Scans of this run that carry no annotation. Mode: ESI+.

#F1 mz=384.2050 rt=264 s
98.0983 6 | 120.0484 6 | 166.0856 6 | 297.8942 6 | 312.0244 6 | 313.2095 6 | 340.0071 6 | 351.0244 11 | 366.0622 6 | 384.2025 100

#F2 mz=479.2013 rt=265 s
189.0422 11 | 211.1442 11 | 276.0417 12 | 349.0127 11 | 412.8856 11 | 428.2336 57 | 428.7280 14 | 432.2142 13 | 476.1952 23 | 479.1993 100

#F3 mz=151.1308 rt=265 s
87.9479 8 | 105.0574 10 | 110.0102 8 | 120.0783 11 | 132.0033 19 | 134.0948 44 | 135.1029 100 | 136.1078 16 | 146.9961 7 | 151.1298 64

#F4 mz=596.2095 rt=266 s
136.0621 13 | 337.2750 22 | 429.0466 13 | 505.0108 13 | 506.1563 17 | 545.2290 18 | 545.7411 29 | 593.6944 15 | 594.2100 25 | 596.2055 100

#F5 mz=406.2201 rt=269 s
148.0792 5 | 174.0005 4 | 210.1221 3 | 212.0141 4 | 261.1577 5 | 293.1567 4 | 301.0893 4 | 403.7064 5 | 404.7153 5 | 406.2166 100

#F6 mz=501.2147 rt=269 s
227.1720 7 | 233.0771 7 | 251.0816 7 | 254.0752 7 | 282.8919 7 | 417.0776 8 | 450.2377 40 | 450.7442 13 | 498.1970 10 | 501.2127 100

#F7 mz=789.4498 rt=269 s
306.9792 81 | 343.0561 92 | 401.8796 80 | 417.4476 84 | 432.1025 81 | 471.1951 86 | 540.9420 89 | 559.0036 81 | 671.9291 86 | 741.1276 100

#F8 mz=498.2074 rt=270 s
111.0417 25 | 233.0722 27 | 347.1488 22 | 392.0146 21 | 450.2406 100 | 450.7442 30 | 473.5636 21 | 475.6813 25 | 495.1752 22 | 498.2045 81

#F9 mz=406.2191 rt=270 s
135.0518 7 | 144.0767 7 | 146.0927 7 | 191.9760 7 | 247.1492 7 | 257.0213 9 | 294.0766 7 | 319.0843 7 | 403.7146 10 | 406.2191 100

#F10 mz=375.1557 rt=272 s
130.9979 23 | 152.0692 48 | 153.0716 18 | 194.0807 100 | 212.9381 17 | 230.0849 16 | 263.0966 16 | 322.0132 16 | 329.0799 17 | 375.1569 37

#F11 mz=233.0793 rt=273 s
103.0517 19 | 106.0532 13 | 127.9953 9 | 149.0105 9 | 157.0741 16 | 158.9467 9 | 170.9477 9 | 178.1305 10 | 215.1246 17 | 233.0783 100

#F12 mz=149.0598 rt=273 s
105.0330 6 | 106.0071 8 | 106.0655 9 | 119.0757 7 | 129.0150 8 | 132.0022 8 | 133.0871 7 | 134.0953 59 | 135.1034 100 | 136.1046 23

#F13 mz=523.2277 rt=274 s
251.1525 11 | 277.1572 9 | 303.1210 10 | 370.1862 10 | 405.6908 11 | 463.7511 11 | 472.2485 33 | 520.2126 19 | 520.7177 15 | 523.2229 100

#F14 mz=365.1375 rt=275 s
130.1614 13 | 170.0824 14 | 184.1166 14 | 184.9465 14 | 216.0773 13 | 224.0892 19 | 231.0338 19 | 234.0565 14 | 253.0802 14 | 365.1336 100

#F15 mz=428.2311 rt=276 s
111.9832 7 | 188.1076 8 | 202.9205 6 | 218.1006 8 | 265.0273 8 | 357.0762 7 | 407.1352 7 | 425.7253 17 | 426.2862 7 | 428.2291 100

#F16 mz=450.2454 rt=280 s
149.0250 5 | 154.1594 5 | 229.1590 6 | 359.2415 5 | 432.0114 5 | 433.9951 5 | 439.2469 11 | 439.7521 5 | 447.2368 10 | 450.2424 100

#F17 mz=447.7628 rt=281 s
129.0602 72 | 133.0835 72 | 176.8948 100 | 218.0315 87 | 297.1081 76 | 303.1832 74 | 310.1044 77 | 329.1015 86 | 394.1531 82 | 439.2682 89

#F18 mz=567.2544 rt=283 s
277.0957 15 | 357.2026 9 | 507.7724 10 | 516.2818 26 | 516.7867 19 | 517.2808 12 | 527.2637 10 | 564.2439 18 | 565.2577 8 | 567.2499 100

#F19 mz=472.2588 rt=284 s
227.1780 4 | 230.1182 4 | 254.1641 5 | 276.9915 4 | 439.7607 4 | 461.7588 6 | 462.7659 6 | 469.7489 5 | 470.2855 4 | 472.2542 100

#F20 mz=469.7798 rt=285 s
143.1180 80 | 310.8655 75 | 345.0755 68 | 387.1203 76 | 400.4805 67 | 418.0945 94 | 425.7264 82 | 447.2377 73 | 461.2587 85 | 461.7602 100

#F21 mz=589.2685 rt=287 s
460.0002 10 | 538.2941 14 | 538.7947 45 | 539.2923 26 | 546.7762 11 | 564.1302 10 | 586.2525 36 | 586.7596 11 | 587.2589 11 | 589.2598 100

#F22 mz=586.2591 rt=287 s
324.1251 22 | 382.9575 23 | 503.2548 20 | 538.2947 100 | 538.7855 27 | 539.2856 32 | 546.7698 21 | 549.7805 23 | 584.2525 22 | 586.2527 98

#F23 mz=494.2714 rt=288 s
133.0839 6 | 254.1355 6 | 262.0002 4 | 265.9644 5 | 266.9943 4 | 276.1476 4 | 450.2013 4 | 474.5665 4 | 491.7907 10 | 494.2684 100

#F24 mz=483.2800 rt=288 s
132.0799 52 | 166.0855 77 | 188.1007 49 | 201.1366 100 | 221.1358 66 | 232.1265 80 | 241.1552 48 | 254.1349 46 | 257.1286 92 | 483.2831 97

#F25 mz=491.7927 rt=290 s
271.1303 71 | 286.1565 100 | 287.1690 66 | 295.6999 72 | 312.2213 68 | 383.1638 76 | 471.1432 73 | 483.7904 91 | 484.2706 79 | 490.2583 85

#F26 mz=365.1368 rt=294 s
130.1591 14 | 149.0226 14 | 191.0368 14 | 198.0827 30 | 216.0932 14 | 234.0991 23 | 236.0673 16 | 341.1495 18 | 356.1390 18 | 365.1331 100

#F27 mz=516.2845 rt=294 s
173.0802 6 | 218.1135 6 | 254.1450 12 | 332.0033 6 | 459.5049 7 | 507.0431 8 | 513.7883 8 | 514.2891 10 | 514.3235 9 | 516.2799 100

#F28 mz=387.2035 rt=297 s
146.0600 13 | 183.0909 30 | 184.0759 42 | 188.0787 10 | 211.0834 10 | 229.0953 100 | 230.1008 24 | 240.0694 12 | 370.1784 12 | 372.1856 13

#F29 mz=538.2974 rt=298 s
167.0925 9 | 210.1183 7 | 419.0796 10 | 447.5068 7 | 475.8895 7 | 510.0006 7 | 527.3079 9 | 527.7938 7 | 528.2968 7 | 538.2947 100

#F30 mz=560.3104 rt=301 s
140.1440 30 | 141.1445 11 | 188.1022 8 | 350.0842 9 | 352.0859 12 | 407.1567 8 | 409.1577 11 | 430.1501 16 | 432.1487 16 | 560.3056 100

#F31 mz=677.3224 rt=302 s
204.9896 18 | 374.9149 22 | 387.4337 18 | 500.0632 17 | 512.0209 18 | 626.3414 39 | 626.8545 30 | 627.3483 19 | 674.3170 29 | 677.3124 100

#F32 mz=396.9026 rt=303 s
167.9917 20 | 206.0938 16 | 247.9234 100 | 247.9772 25 | 249.9254 57 | 257.9206 18 | 259.9183 18 | 366.9912 16 | 395.2841 16 | 396.9018 25

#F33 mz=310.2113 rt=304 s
121.0646 10 | 122.0696 8 | 165.0818 10 | 179.0827 9 | 250.1766 100 | 251.1807 28 | 252.1816 9 | 271.0878 9 | 291.1761 9 | 308.0961 9

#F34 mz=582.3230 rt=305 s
212.9846 8 | 296.0013 8 | 467.5476 9 | 490.5495 9 | 511.0533 11 | 540.2482 9 | 558.0375 10 | 579.8347 20 | 580.3304 8 | 582.3192 100

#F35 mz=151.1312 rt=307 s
100.9593 6 | 106.0655 17 | 120.0800 10 | 129.0218 8 | 134.0953 49 | 135.1038 100 | 136.1061 16 | 148.1130 6 | 149.1199 6 | 151.1312 10

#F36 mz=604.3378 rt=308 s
210.1160 5 | 360.1844 5 | 552.4075 5 | 573.5712 5 | 593.3430 5 | 601.8493 8 | 601.8842 6 | 602.2495 7 | 602.3457 11 | 604.3327 100

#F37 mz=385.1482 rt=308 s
163.0323 10 | 201.9492 10 | 213.0723 15 | 298.9428 13 | 311.9717 11 | 332.0179 11 | 341.0280 11 | 342.0248 13 | 342.0947 10 | 385.1454 100

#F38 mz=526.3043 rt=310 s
171.0906 70 | 172.0890 27 | 181.0938 41 | 215.1396 40 | 227.1542 32 | 228.1600 28 | 312.1713 44 | 395.2242 25 | 413.2190 37 | 526.2989 100

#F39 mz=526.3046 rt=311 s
158.0834 32 | 171.0918 40 | 227.1579 15 | 267.1468 15 | 268.1485 24 | 284.1708 18 | 312.1715 28 | 330.1023 13 | 395.2226 32 | 526.2994 100

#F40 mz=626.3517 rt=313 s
221.1295 6 | 477.9798 8 | 478.9982 6 | 540.0109 9 | 541.0120 10 | 622.0150 12 | 623.0309 100 | 624.0300 42 | 624.3699 7 | 626.3490 15

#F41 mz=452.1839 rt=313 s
167.0294 15 | 196.0341 15 | 245.0399 14 | 267.1146 14 | 279.1187 15 | 313.0413 13 | 339.1003 19 | 340.1026 41 | 425.2256 14 | 452.1794 100

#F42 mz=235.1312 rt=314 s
115.0279 12 | 130.9983 28 | 139.0404 11 | 142.9965 12 | 159.1224 11 | 173.0410 11 | 183.1080 11 | 205.0979 11 | 219.0156 13 | 235.1293 100

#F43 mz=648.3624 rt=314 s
210.1217 6 | 471.5537 6 | 472.7083 5 | 510.3874 6 | 525.3097 5 | 566.5197 5 | 645.0096 13 | 646.0208 7 | 646.3725 5 | 648.3599 100

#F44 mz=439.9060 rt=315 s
144.0766 37 | 183.0730 33 | 199.1562 38 | 277.1041 31 | 305.0609 31 | 316.9761 30 | 342.9198 29 | 345.1900 42 | 438.1720 46 | 439.9067 100

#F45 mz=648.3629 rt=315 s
321.9740 17 | 337.2691 15 | 349.9429 16 | 557.2405 14 | 569.4984 14 | 573.2756 17 | 645.0131 20 | 646.0146 26 | 646.2358 15 | 648.3568 100

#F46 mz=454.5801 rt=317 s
167.0926 26 | 221.1118 27 | 229.1022 36 | 246.0098 30 | 254.1419 31 | 281.0539 29 | 316.0167 27 | 444.1244 31 | 452.2686 31 | 452.9042 100

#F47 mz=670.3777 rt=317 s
111.0438 9 | 343.1889 11 | 357.2102 9 | 360.0482 9 | 430.8542 11 | 555.4380 9 | 622.0225 10 | 667.8865 13 | 668.4078 15 | 670.3719 100

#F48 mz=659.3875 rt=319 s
177.1094 100 | 210.1160 51 | 298.1657 57 | 338.1053 46 | 363.9218 45 | 506.9135 46 | 549.4973 54 | 574.4628 47 | 640.2698 46 | 659.3911 48

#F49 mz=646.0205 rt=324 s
274.9714 4 | 355.3469 4 | 382.9962 4 | 415.2303 4 | 456.4767 5 | 542.5447 4 | 545.9712 4 | 604.9312 5 | 619.3037 5 | 644.0109 100

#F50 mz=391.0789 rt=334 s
129.0512 12 | 165.9848 13 | 166.9887 16 | 201.9747 13 | 248.0645 38 | 271.0681 13 | 343.8085 13 | 360.0040 12 | 372.7600 13 | 391.0730 100

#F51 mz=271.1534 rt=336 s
131.0028 14 | 135.1166 11 | 138.9465 12 | 158.0497 11 | 159.9645 10 | 169.1518 10 | 193.1703 13 | 247.2255 11 | 251.0011 11 | 271.1507 100

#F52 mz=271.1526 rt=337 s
93.0018 8 | 128.9495 8 | 135.9484 7 | 174.9942 7 | 188.0318 7 | 200.0854 7 | 201.1920 7 | 228.9994 7 | 253.0548 7 | 271.1511 100

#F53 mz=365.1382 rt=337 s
151.0753 16 | 179.0641 15 | 239.9944 14 | 277.0412 15 | 287.1624 15 | 318.9315 14 | 331.1627 15 | 346.2336 20 | 353.6720 18 | 365.1330 100

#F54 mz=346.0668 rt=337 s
110.9704 12 | 114.0566 13 | 131.0028 15 | 135.0680 13 | 157.0960 11 | 253.0770 12 | 268.1435 12 | 278.1487 12 | 298.9979 13 | 346.0647 100

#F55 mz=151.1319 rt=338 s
95.0843 6 | 110.0081 5 | 115.0557 5 | 120.0814 9 | 123.1030 6 | 132.0050 5 | 134.0964 41 | 135.1031 100 | 136.1077 17 | 151.1295 21

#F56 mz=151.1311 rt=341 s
106.0655 5 | 110.0081 6 | 119.0779 6 | 120.0782 21 | 131.9970 6 | 134.0950 32 | 135.1037 100 | 136.1079 15 | 138.0939 7 | 151.1308 28

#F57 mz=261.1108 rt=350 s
114.9148 10 | 144.0814 9 | 162.0073 10 | 178.9629 10 | 215.9545 10 | 216.1036 9 | 218.1065 9 | 221.0259 11 | 259.1483 9 | 261.1081 100

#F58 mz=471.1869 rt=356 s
131.0849 9 | 281.0976 10 | 292.0699 9 | 299.1033 10 | 319.1377 9 | 352.0496 9 | 377.0373 9 | 462.2395 9 | 469.3221 12 | 471.1806 100

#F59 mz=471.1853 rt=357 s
149.0105 9 | 203.9935 9 | 261.0112 9 | 299.1028 13 | 365.9937 8 | 424.0321 9 | 426.3244 18 | 430.1273 9 | 439.9359 9 | 471.1808 100

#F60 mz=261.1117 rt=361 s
131.0006 13 | 163.0679 11 | 171.0388 19 | 180.0481 12 | 218.9420 12 | 219.1216 11 | 221.1532 11 | 228.1629 11 | 231.1094 13 | 261.1078 100

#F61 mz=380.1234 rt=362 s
125.0583 13 | 262.2708 14 | 275.9326 13 | 286.1212 13 | 333.1394 13 | 335.0929 16 | 355.9512 14 | 369.0078 13 | 373.0905 15 | 380.1222 100

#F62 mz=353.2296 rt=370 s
120.9748 14 | 121.0229 15 | 186.1393 15 | 209.1305 12 | 214.0430 14 | 247.9238 14 | 262.1483 14 | 328.9896 15 | 342.1462 13 | 353.2292 100

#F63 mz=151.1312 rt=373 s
107.0887 10 | 108.0878 5 | 118.0594 5 | 120.0796 24 | 132.0038 11 | 134.0957 53 | 135.1034 100 | 136.1071 15 | 149.1344 8 | 151.1304 19

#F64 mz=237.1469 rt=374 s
130.0706 28 | 147.1120 24 | 157.1689 75 | 165.0856 23 | 175.1338 41 | 189.1600 26 | 195.1324 25 | 196.0927 22 | 221.1473 23 | 237.1444 100

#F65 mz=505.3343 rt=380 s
139.0569 15 | 179.0295 16 | 240.0840 15 | 265.1505 18 | 311.0937 16 | 397.0113 17 | 397.1184 15 | 431.0816 17 | 484.1352 18 | 505.3328 100

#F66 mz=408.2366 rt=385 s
184.0730 11 | 235.0351 7 | 343.9971 7 | 347.2122 7 | 357.4363 7 | 362.9849 8 | 369.9990 8 | 373.0640 7 | 397.9241 8 | 408.2318 100

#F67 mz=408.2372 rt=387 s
184.0724 33 | 185.0739 14 | 193.9722 15 | 203.9596 15 | 218.0949 14 | 265.2673 15 | 288.8852 16 | 385.2844 15 | 406.2365 14 | 408.2315 100

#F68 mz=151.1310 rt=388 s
108.0755 6 | 120.0787 5 | 122.0982 5 | 132.0026 10 | 134.0959 49 | 134.8508 5 | 134.9409 5 | 135.1032 100 | 136.1071 18 | 151.1293 44

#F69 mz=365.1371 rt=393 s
140.0185 18 | 201.1047 12 | 261.1186 17 | 277.0912 15 | 281.1028 18 | 295.0505 13 | 314.1060 14 | 333.6559 15 | 348.0992 14 | 365.1339 100

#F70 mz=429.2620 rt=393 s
194.0998 11 | 198.9739 10 | 216.1447 10 | 275.0147 10 | 278.0428 10 | 279.2321 13 | 384.4354 10 | 394.7743 11 | 426.8364 11 | 429.2611 100

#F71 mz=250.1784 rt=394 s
137.0600 11 | 140.9431 11 | 143.0824 11 | 149.0641 10 | 184.9548 10 | 195.1048 10 | 202.9547 11 | 208.0959 13 | 226.0547 11 | 250.1763 100

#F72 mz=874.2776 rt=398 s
255.1838 19 | 310.9254 21 | 428.9687 21 | 462.2312 24 | 546.8324 18 | 631.1729 23 | 643.9466 18 | 661.2064 19 | 847.2212 18 | 874.2689 100

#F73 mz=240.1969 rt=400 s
141.0471 20 | 156.0646 19 | 167.9931 67 | 168.9994 14 | 171.0573 15 | 192.1086 14 | 210.1547 18 | 222.0405 100 | 223.0429 14 | 240.1955 15

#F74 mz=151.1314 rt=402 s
105.0678 8 | 118.0768 5 | 120.0551 5 | 120.0789 9 | 134.0957 48 | 135.1039 100 | 136.1084 16 | 137.0553 7 | 148.1112 6 | 151.1309 32

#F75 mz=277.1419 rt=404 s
131.0030 11 | 135.1144 15 | 169.9943 11 | 172.0791 11 | 210.0701 18 | 239.8899 11 | 253.9582 14 | 256.0052 13 | 258.1171 11 | 277.1395 100

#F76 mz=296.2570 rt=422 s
153.0904 6 | 159.9898 5 | 212.0882 5 | 234.1055 5 | 247.2477 9 | 250.9793 5 | 257.2464 15 | 277.2189 9 | 282.0459 9 | 296.2556 100

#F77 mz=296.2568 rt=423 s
125.0940 10 | 149.1419 8 | 157.0956 8 | 168.0331 9 | 177.0407 9 | 214.9382 8 | 236.0278 10 | 267.0109 8 | 277.2145 16 | 296.2554 100

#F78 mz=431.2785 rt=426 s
147.0904 7 | 172.1157 10 | 212.1549 8 | 270.0340 7 | 313.1438 7 | 315.2074 8 | 328.2721 7 | 349.2252 8 | 384.2051 8 | 431.2773 100

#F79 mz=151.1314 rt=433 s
51.9032 5 | 106.0684 4 | 107.0754 4 | 117.0712 4 | 134.0961 36 | 134.9133 4 | 135.1038 100 | 136.1056 9 | 149.1170 5 | 151.1292 27

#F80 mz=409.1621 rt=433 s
126.9753 11 | 130.9962 11 | 215.1658 13 | 277.2106 11 | 320.2484 11 | 341.2388 12 | 364.2868 12 | 374.8961 11 | 400.0789 12 | 409.1595 100

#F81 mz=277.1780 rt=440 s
134.1008 9 | 150.0255 10 | 164.9261 12 | 194.9365 10 | 195.0687 10 | 220.9434 9 | 230.9464 9 | 236.0561 10 | 254.0661 11 | 277.1766 100

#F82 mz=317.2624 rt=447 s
113.0643 14 | 156.1373 35 | 165.0502 13 | 189.1219 13 | 244.1718 22 | 260.9804 15 | 275.1567 33 | 284.1389 16 | 315.1953 14 | 317.2619 100

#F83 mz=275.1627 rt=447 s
103.9509 11 | 119.0499 12 | 156.1393 13 | 158.9350 12 | 212.9471 11 | 214.9178 13 | 229.1113 12 | 254.0693 11 | 255.2412 11 | 275.1589 100

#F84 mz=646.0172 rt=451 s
304.1128 5 | 389.1559 5 | 405.1985 5 | 551.1135 5 | 581.2327 8 | 599.2432 5 | 613.2582 7 | 643.2326 5 | 644.0097 100 | 646.0126 12

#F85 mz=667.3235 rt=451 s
115.9542 12 | 213.0604 11 | 264.1129 48 | 265.1120 13 | 292.1052 100 | 561.8975 11 | 595.4444 12 | 615.7786 12 | 622.0254 22 | 623.0117 17

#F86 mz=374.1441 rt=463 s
138.0652 20 | 153.0501 38 | 163.1572 15 | 196.1107 29 | 202.0279 30 | 203.0314 14 | 244.0798 23 | 316.1026 39 | 317.1033 24 | 374.1420 100

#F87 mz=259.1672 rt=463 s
161.1273 10 | 170.9610 10 | 172.1236 12 | 181.1610 11 | 186.0989 10 | 190.1085 11 | 197.9087 9 | 199.0302 9 | 201.0850 11 | 259.1673 100

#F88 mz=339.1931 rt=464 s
159.1126 19 | 218.9718 20 | 248.1499 19 | 256.1354 19 | 337.1036 68 | 337.1367 19 | 337.1833 24 | 337.2384 32 | 337.2692 40 | 339.1947 100

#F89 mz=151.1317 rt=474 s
95.0844 3 | 105.0596 4 | 120.0816 9 | 121.0855 6 | 134.0017 3 | 134.0961 36 | 135.1039 100 | 136.1090 6 | 148.1111 3 | 151.1307 22

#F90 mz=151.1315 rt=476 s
120.0801 8 | 121.0837 6 | 122.0631 4 | 124.0988 3 | 131.0691 3 | 134.0965 38 | 135.1040 100 | 136.1043 14 | 136.1366 3 | 151.1315 31

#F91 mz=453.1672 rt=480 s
191.9844 15 | 202.0003 15 | 211.1460 27 | 250.9194 30 | 288.9258 15 | 298.0438 14 | 298.3722 13 | 412.0494 17 | 435.1283 14 | 453.1626 100

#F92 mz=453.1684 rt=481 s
204.0819 7 | 209.0790 7 | 278.2021 7 | 279.9409 8 | 332.7041 7 | 361.2580 7 | 382.9929 8 | 386.1151 7 | 394.1695 7 | 453.1645 100

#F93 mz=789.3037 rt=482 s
437.1931 4 | 438.1909 5 | 543.1478 3 | 557.1591 10 | 614.1806 5 | 616.1746 100 | 617.1770 48 | 618.1775 12 | 619.1803 4 | 634.1876 3

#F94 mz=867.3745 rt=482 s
437.1884 7 | 438.1921 3 | 453.1672 100 | 454.1692 20 | 455.1670 13 | 456.1700 4 | 616.1814 6 | 801.9412 2 | 810.3209 3 | 823.1921 3

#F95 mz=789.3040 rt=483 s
437.1927 7 | 557.1594 15 | 558.1674 6 | 589.3022 2 | 614.1802 13 | 615.1848 4 | 616.1752 100 | 617.1763 49 | 618.1783 9 | 619.1859 3

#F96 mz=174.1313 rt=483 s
105.0188 14 | 118.0660 9 | 132.0029 15 | 132.0827 11 | 142.0748 9 | 143.0634 13 | 158.0649 9 | 158.0875 13 | 160.0956 10 | 174.1303 100

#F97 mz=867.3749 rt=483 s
255.9984 5 | 439.2021 5 | 453.1675 100 | 454.1685 26 | 455.1665 13 | 616.1718 5 | 617.1800 5 | 656.2877 5 | 699.8500 5 | 713.0848 4

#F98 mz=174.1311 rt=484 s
118.0682 13 | 125.0250 12 | 132.0039 33 | 150.0084 21 | 150.9679 13 | 151.0388 14 | 160.1057 12 | 161.0919 10 | 164.9849 12 | 174.1296 100

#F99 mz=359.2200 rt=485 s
106.9344 7 | 212.1028 7 | 257.9445 7 | 302.0759 8 | 314.0602 8 | 331.0762 8 | 337.0709 9 | 346.0674 8 | 357.1972 13 | 359.2193 100

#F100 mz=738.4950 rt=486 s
322.0280 6 | 326.0224 6 | 437.1930 100 | 437.3814 7 | 438.1952 27 | 439.2094 9 | 503.3625 6 | 611.2827 6 | 644.0052 21 | 645.0057 8

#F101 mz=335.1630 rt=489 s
151.1171 12 | 156.9136 16 | 239.8807 13 | 267.1053 13 | 294.0805 14 | 295.0847 12 | 318.2535 14 | 331.2139 13 | 333.1701 12 | 335.1601 100

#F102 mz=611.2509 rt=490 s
343.1368 24 | 365.1413 15 | 416.1610 21 | 450.1994 22 | 476.1804 86 | 477.1895 35 | 555.1645 75 | 556.1684 19 | 557.1558 24 | 611.2497 100

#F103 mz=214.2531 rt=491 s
93.0711 12 | 125.9815 12 | 138.0918 11 | 141.0614 14 | 142.9967 12 | 143.0896 14 | 153.0240 12 | 163.0910 18 | 192.0176 14 | 214.2532 100

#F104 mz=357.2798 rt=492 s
105.0678 41 | 135.1158 38 | 139.1359 26 | 140.1402 26 | 199.1031 26 | 229.1624 40 | 275.2015 55 | 317.1715 35 | 321.2606 26 | 357.2795 100

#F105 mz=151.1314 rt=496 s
108.0921 2 | 118.0661 4 | 120.0793 10 | 121.0844 3 | 132.0004 4 | 134.0965 35 | 135.1042 100 | 136.1075 23 | 149.1072 2 | 151.1299 17

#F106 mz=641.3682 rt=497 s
285.1295 17 | 335.2247 18 | 343.2206 17 | 389.1755 18 | 419.0153 18 | 490.1491 17 | 590.0806 25 | 638.6453 19 | 639.3571 19 | 641.3612 100

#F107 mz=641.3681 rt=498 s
140.1481 33 | 173.1329 30 | 217.0324 31 | 338.1094 30 | 451.1568 32 | 465.3415 41 | 524.0978 29 | 551.3002 36 | 572.3239 29 | 641.3670 100

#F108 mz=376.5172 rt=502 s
105.0330 28 | 105.0698 9 | 121.0406 9 | 149.0095 13 | 149.0602 100 | 150.1330 10 | 215.1804 9 | 239.1168 11 | 310.1504 10 | 337.1016 9

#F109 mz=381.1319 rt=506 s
121.1020 11 | 145.0652 8 | 266.9752 10 | 295.0027 8 | 295.1887 9 | 331.2176 14 | 340.1141 9 | 341.2075 10 | 360.2451 13 | 381.1294 100

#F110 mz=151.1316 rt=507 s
108.0792 5 | 119.0737 2 | 120.0789 6 | 121.0848 4 | 132.0039 4 | 134.0961 23 | 135.1032 100 | 136.1079 11 | 136.1690 2 | 151.1299 21

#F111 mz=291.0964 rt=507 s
96.9389 18 | 130.0660 21 | 165.1254 14 | 213.0485 55 | 214.0496 24 | 257.1140 13 | 269.1843 13 | 271.1634 14 | 275.1961 14 | 291.0943 100

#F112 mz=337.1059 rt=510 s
121.0625 13 | 136.1133 10 | 229.1154 10 | 245.1928 13 | 247.1210 15 | 292.2640 10 | 313.1964 10 | 325.1818 10 | 335.2134 13 | 337.1049 100

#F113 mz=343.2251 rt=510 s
155.1485 13 | 181.1180 8 | 225.0683 10 | 261.0799 9 | 283.1365 8 | 300.2210 8 | 314.2222 9 | 323.1266 9 | 341.2065 31 | 343.2244 100

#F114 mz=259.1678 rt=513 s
103.0761 9 | 131.0052 8 | 143.0752 11 | 145.0986 9 | 156.0894 12 | 161.9999 9 | 170.0981 9 | 215.8903 10 | 232.1395 9 | 259.1668 100

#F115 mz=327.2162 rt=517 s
179.9683 9 | 184.0493 8 | 267.0857 9 | 269.0538 7 | 280.0975 8 | 285.2815 7 | 311.2906 7 | 325.1880 14 | 325.2127 10 | 327.2142 100

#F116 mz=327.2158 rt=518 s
130.8891 17 | 146.1121 17 | 192.9895 19 | 271.1012 19 | 273.0807 17 | 284.1096 17 | 285.2787 17 | 286.2797 25 | 325.1946 20 | 327.2127 100

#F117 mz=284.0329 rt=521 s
124.0192 12 | 171.1154 10 | 193.1002 11 | 221.1328 10 | 224.0414 18 | 241.0009 10 | 257.0199 20 | 260.1002 10 | 282.2700 11 | 284.0300 100

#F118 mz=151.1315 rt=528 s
120.0803 10 | 121.0877 2 | 122.0965 3 | 132.0026 3 | 134.0966 27 | 135.1042 100 | 136.1081 18 | 151.1309 16

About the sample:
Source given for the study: mixed oral bacterial isolates
Acquired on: maXis
Sample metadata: material: biofilm extract
Title: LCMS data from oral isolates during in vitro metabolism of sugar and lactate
